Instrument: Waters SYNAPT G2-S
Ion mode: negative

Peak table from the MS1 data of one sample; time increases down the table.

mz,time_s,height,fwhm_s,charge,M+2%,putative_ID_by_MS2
342.039,71,9.0e3,13,-,-,
128.035,71,8.2e3,16,-,-,
133.050,71,4.1e3,16,-,-,
394.129,71,3.3e3,33,-,-,
320.058,71,3.1e3,25,-,-,
440.004,71,2.8e3,25,-,-,
188.055,71,2.8e3,25,-,-,
342.936,71,2.3e3,16,-,-,
144.029,71,2.1e3,16,-,-,
189.039,74,1.6e4,16,-,-,
218.995,74,1.4e4,20,-,-,C7H7O6S-
180.065,74,6.6e3,12,-,-,
285.057,74,4.2e3,13,-,-,
279.069,74,4.0e3,12,-,-,
285.069,74,3.6e3,16,-,-,
258.989,74,2.1e3,20,-,-,
260.020,79,1.2e5,13,1,3,C9H10NO6S-
282.002,79,3.9e4,13,1,-,
225.061,79,1.7e4,16,-,-,
192.980,79,1.4e4,16,-,-,
197.066,79,1.4e4,16,1,2,
263.020,79,9.7e3,16,1,-,
147.029,79,8.3e3,16,-,-,
297.975,79,4.4e3,13,-,-,
191.000,79,3.5e3,16,-,-,
379.966,79,3.5e3,13,-,-,
199.005,79,3.1e3,13,-,-,
188.985,82,1.9e4,16,1,-,
188.001,82,9.2e3,16,-,-,
328.040,82,6.4e3,16,-,-,
324.068,87,1.3e4,12,1,-,
232.026,87,9.4e3,15,-,-,
161.044,87,5.7e3,15,-,-,
205.034,87,5.1e3,15,-,-,
365.129,87,5.0e3,25,1,-,
329.083,87,3.9e3,28,1,-,
267.093,87,2.5e3,20,-,-,
216.032,87,2.3e3,15,-,-,
245.111,87,1.9e3,25,-,-,
204.980,91,1.9e4,16,1,6,
176.979,91,7.9e3,16,-,-,
182.045,94,3.7e4,20,1,-,
138.055,94,2.2e4,15,-,-,
180.051,94,1.3e4,15,-,-,
163.060,94,9.3e3,15,-,-,
343.062,94,8.2e3,28,-,-,
215.102,94,8.0e3,12,-,-,
365.044,94,5.9e3,28,1,9,
144.066,94,5.2e3,15,-,-,
108.045,94,2.2e3,25,-,-,
319.063,99,2.4e4,16,1,6,
341.043,99,3.6e3,20,-,-,
213.086,99,2.5e3,16,-,-,
181.036,102,1.9e5,13,-,-,
219.076,102,3.6e3,16,-,-,
298.039,102,3.1e3,16,-,-,
165.041,107,3.2e4,13,-,-,1-Methylxanthine; C6H6N4O2 [M-H]-
264.052,107,1.2e4,21,-,-,
263.020,107,1.0e4,17,-,-,
144.030,107,9.3e3,20,-,-,
197.067,107,6.5e3,16,-,-,
216.086,107,5.9e3,24,-,-,
315.067,107,5.6e3,42,-,-,
227.995,111,2.9e5,17,1,-,
197.044,111,2.1e4,25,-,-,C9H9O5-
148.040,111,1.2e4,20,-,-,
293.084,111,3.6e3,15,-,-,
287.073,111,3.5e3,17,-,-,
270.106,111,3.1e3,17,-,-,
149.045,111,3.0e3,20,-,-,
377.102,111,2.7e3,17,-,-,
253.080,111,2.6e3,28,-,-,
246.096,111,2.3e3,33,-,-,
267.070,111,2.2e3,21,-,-,
273.999,115,9.8e5,12,1,4,C9H8NO7S-
206.995,115,2.9e5,12,-,-,
233.010,115,2.6e5,15,1,-,C8H9O6S-
295.980,115,5.3e4,17,-,-,
249.059,115,4.0e4,12,1,-,
393.096,115,3.9e4,17,-,-,
220.974,115,1.7e4,24,-,-,
153.055,115,1.5e4,15,-,-,
191.054,115,7.3e3,33,-,-,
142.050,115,5.7e3,12,-,-,
260.020,115,5.2e3,15,-,-,
276.052,115,3.4e3,12,-,-,
266.066,115,2.5e3,20,-,-,
161.044,115,2.5e3,15,-,-,
435.132,115,1.9e3,12,-,-,
195.051,119,8.1e5,17,-,-,
218.995,119,2.0e5,17,1,-,C7H7O6S-
216.979,119,1.6e5,12,1,-,
246.989,119,1.6e5,12,1,-,
204.979,119,1.5e5,17,-,-,
125.024,119,4.5e4,17,-,-,
167.034,119,4.4e4,12,-,-,
303.068,119,3.6e4,17,-,-,
242.010,119,2.4e4,25,-,-,
278.066,119,2.3e4,12,-,-,
139.039,119,1.9e4,17,-,-,
147.065,119,1.4e4,25,1,-,
489.078,119,1.3e4,12,-,-,
153.018,119,1.0e4,17,-,-,
249.004,119,9.8e3,20,-,-,
152.010,119,9.8e3,12,-,-,
340.064,119,3.6e3,29,-,-,
329.080,119,3.5e3,17,-,-,
258.005,119,3.2e3,34,-,-,
333.077,119,3.2e3,12,-,-,
262.983,119,3.1e3,20,-,-,
393.005,119,2.8e3,12,-,-,
233.100,119,2.4e3,12,-,-,
275.109,119,2.3e3,25,-,-,
291.014,119,2.0e3,20,-,-,
370.071,123,1.2e6,12,1,-,
324.067,123,3.1e5,20,-,-,
194.044,123,1.6e5,16,-,-,
230.994,123,9.9e4,12,-,-,
343.061,123,8.0e4,16,-,-,
150.055,123,7.8e4,16,1,-,
357.077,123,5.9e4,16,-,-,
227.101,123,2.9e4,20,-,-,
232.974,123,1.9e4,20,1,-,
258.989,123,1.8e4,24,-,-,
193.034,123,1.5e4,16,-,-,
363.160,123,8.6e3,16,1,-,
123.045,123,8.4e3,24,-,-,
151.039,123,8.2e3,29,-,-,
284.121,123,6.9e3,20,-,-,
267.094,123,6.3e3,12,-,-,
292.081,123,5.5e3,20,-,-,
302.131,123,3.9e3,12,-,-,
281.110,123,3.1e3,25,-,-,
375.123,123,3.0e3,25,-,-,
108.021,123,2.8e3,24,-,-,
135.045,123,2.7e3,34,-,-,
234.990,123,2.7e3,17,-,-,
188.985,128,1.0e6,17,-,-,C6H5O5S-
109.029,128,1.4e5,13,-,-,
111.008,128,4.3e4,17,1,-,
157.050,128,3.1e4,20,-,-,
121.029,128,1.5e4,13,-,-,
305.029,128,1.2e4,17,-,-,
361.144,128,1.2e4,17,1,-,
181.049,128,1.1e4,20,-,-,
303.013,128,7.8e3,17,-,-,
301.053,128,5.9e3,16,-,-,
229.117,128,5.7e3,42,-,-,
162.021,128,4.1e3,42,-,-,
179.033,128,3.7e3,20,-,-,
209.042,128,2.6e3,25,-,-,
348.107,128,2.1e3,17,-,-,
313.052,131,1.8e6,13,-,-,
137.024,131,7.4e5,17,1,-,C7H5O3-
261.004,131,1.4e5,17,1,4,
335.033,131,1.0e5,29,-,-,
175.023,131,9.2e4,17,1,-,
113.024,131,8.2e4,17,-,-,
230.010,131,4.9e4,25,-,-,
247.025,131,1.4e4,13,-,-,
403.155,131,4.2e3,42,-,-,
103.003,131,4.0e3,13,-,-,
401.140,131,2.5e3,17,-,-,
172.991,136,2.1e6,25,-,-,C6H6O4S [M-H]-
341.083,136,6.7e4,21,-,-,
227.995,136,3.0e4,17,-,-,
347.166,136,2.9e4,12,-,-,
162.055,136,1.2e4,29,-,-,
144.045,136,1.0e4,37,1,-,
259.116,136,7.4e3,25,-,-,
326.083,136,7.0e3,21,-,-,
160.039,136,6.5e3,45,-,-,
347.092,136,5.7e3,33,-,-,
303.141,136,4.4e3,24,-,-,
357.113,136,3.0e3,20,-,-,
212.002,139,7.0e6,17,-,-,
245.010,139,3.0e5,17,-,-,
218.995,139,1.2e5,17,-,-,
242.994,139,1.2e5,17,-,-,
132.045,139,8.6e4,12,-,-,
203.000,139,6.4e4,17,-,-,
215.000,139,3.3e4,21,-,-,
163.039,139,1.7e4,17,-,-,
357.077,139,1.6e4,17,-,-,
165.055,139,9.1e3,17,-,-,
119.050,139,3.1e3,24,-,-,
145.061,144,9.4e5,16,-,-,
128.035,144,2.0e4,24,-,-,
369.077,144,1.6e4,16,-,-,
401.175,144,1.2e4,20,-,-,
306.098,144,1.1e4,16,-,-,
273.004,144,9.7e3,24,-,-,
377.139,144,9.6e3,36,1,-,
417.133,144,4.0e3,33,-,-,
193.049,144,3.2e3,29,-,-,
178.050,148,2.3e6,12,1,-,
287.020,148,2.3e5,25,-,-,
230.995,148,1.7e5,17,1,-,
151.039,148,4.1e4,17,-,-,
275.020,148,4.0e4,17,1,-,
